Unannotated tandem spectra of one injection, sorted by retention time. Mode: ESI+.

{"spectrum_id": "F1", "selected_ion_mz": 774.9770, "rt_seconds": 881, "mz": [714.774, 387.237, 447.008, 295.725, 734.911, 471.315, 167.921, 703.443, 587.377, 89.065, 421.232, 602.442, 689.504, 708.502], "intensity": [999, 946, 710, 683, 683, 631, 605, 578, 526, 473, 473, 473, 473, 473]}

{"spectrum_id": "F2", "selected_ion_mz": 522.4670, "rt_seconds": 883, "mz": [210.149, 182.155, 128.075, 379.286, 182.149, 111.044, 211.159, 139.142, 307.185, 142.936, 211.146, 100.069, 128.061, 440.984], "intensity": [999, 250, 222, 126, 121, 118, 97, 75, 67, 64, 64, 51, 48, 48]}

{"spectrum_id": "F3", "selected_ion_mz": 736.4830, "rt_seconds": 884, "mz": [439.230, 701.528, 117.087, 547.329, 115.108, 173.155, 481.240, 74.096, 64.976, 651.168, 229.939, 308.243, 655.958, 689.268], "intensity": [999, 553, 510, 510, 489, 489, 468, 446, 425, 425, 383, 383, 383, 383]}

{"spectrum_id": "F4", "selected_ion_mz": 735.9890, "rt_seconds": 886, "mz": [735.998, 392.912, 723.466, 690.100, 355.159, 406.286, 557.533, 506.937, 698.482, 707.134, 200.142, 708.349], "intensity": [999, 209, 183, 157, 150, 150, 144, 131, 124, 124, 118, 118]}

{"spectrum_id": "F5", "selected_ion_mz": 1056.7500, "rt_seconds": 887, "mz": [1038.123, 354.064, 726.823, 263.089, 402.075, 768.519, 277.098, 283.294], "intensity": [999, 847, 847, 726, 666, 605, 545, 545]}

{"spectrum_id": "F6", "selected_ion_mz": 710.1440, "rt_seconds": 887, "mz": [331.209, 640.936, 472.439, 505.332, 666.219, 273.073, 372.245, 577.385, 525.847, 117.082, 549.483, 173.121, 391.474, 175.123], "intensity": [999, 817, 681, 636, 590, 568, 568, 545, 500, 477, 477, 454, 431, 409]}

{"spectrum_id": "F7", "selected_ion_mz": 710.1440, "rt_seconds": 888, "mz": [496.832, 576.176, 690.970, 97.069, 665.474, 554.869, 524.841, 505.350, 611.903, 621.414, 627.304, 241.013, 59.049, 429.990], "intensity": [999, 999, 704, 672, 655, 590, 573, 508, 426, 426, 426, 393, 360, 360]}

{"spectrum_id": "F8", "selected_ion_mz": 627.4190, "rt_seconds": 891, "mz": [133.090, 438.280, 246.077, 439.948, 558.820, 580.481, 355.064, 157.100, 387.179, 313.196, 439.797, 603.908, 133.081, 541.409], "intensity": [999, 758, 387, 387, 387, 387, 354, 338, 338, 322, 322, 306, 290, 290]}

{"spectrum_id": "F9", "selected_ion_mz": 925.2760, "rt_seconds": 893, "mz": [371.106, 355.068, 429.088, 445.122, 446.123, 431.088, 356.062, 373.113, 372.105, 430.085, 430.097, 521.132, 447.128, 223.064], "intensity": [999, 364, 289, 280, 254, 204, 196, 183, 171, 164, 145, 145, 143, 127]}

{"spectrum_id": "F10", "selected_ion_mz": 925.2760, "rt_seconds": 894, "mz": [371.099, 429.088, 372.107, 373.102, 445.118, 356.065, 430.087, 355.070, 446.120, 446.139, 447.126, 297.085, 430.102, 281.050], "intensity": [999, 599, 410, 310, 289, 260, 241, 234, 204, 197, 196, 162, 152, 150]}

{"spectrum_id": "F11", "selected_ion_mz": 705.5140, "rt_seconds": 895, "mz": [705.517, 95.089, 384.199, 228.980, 450.298, 477.329, 654.274, 380.243, 547.217, 659.125, 262.942, 449.288, 580.912, 624.962], "intensity": [999, 48, 36, 31, 30, 30, 30, 28, 28, 27, 24, 24, 24, 23]}

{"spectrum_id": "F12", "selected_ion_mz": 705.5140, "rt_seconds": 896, "mz": [705.519, 664.555, 257.105, 87.047, 560.455, 575.383, 607.402, 512.922, 365.261, 468.296], "intensity": [999, 57, 46, 44, 43, 43, 41, 36, 32, 32]}

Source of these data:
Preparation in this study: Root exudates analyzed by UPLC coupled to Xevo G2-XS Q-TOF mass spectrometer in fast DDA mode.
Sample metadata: run type: pooled QC
Project: CoverCrop RootExudates LCMS/MS DDA
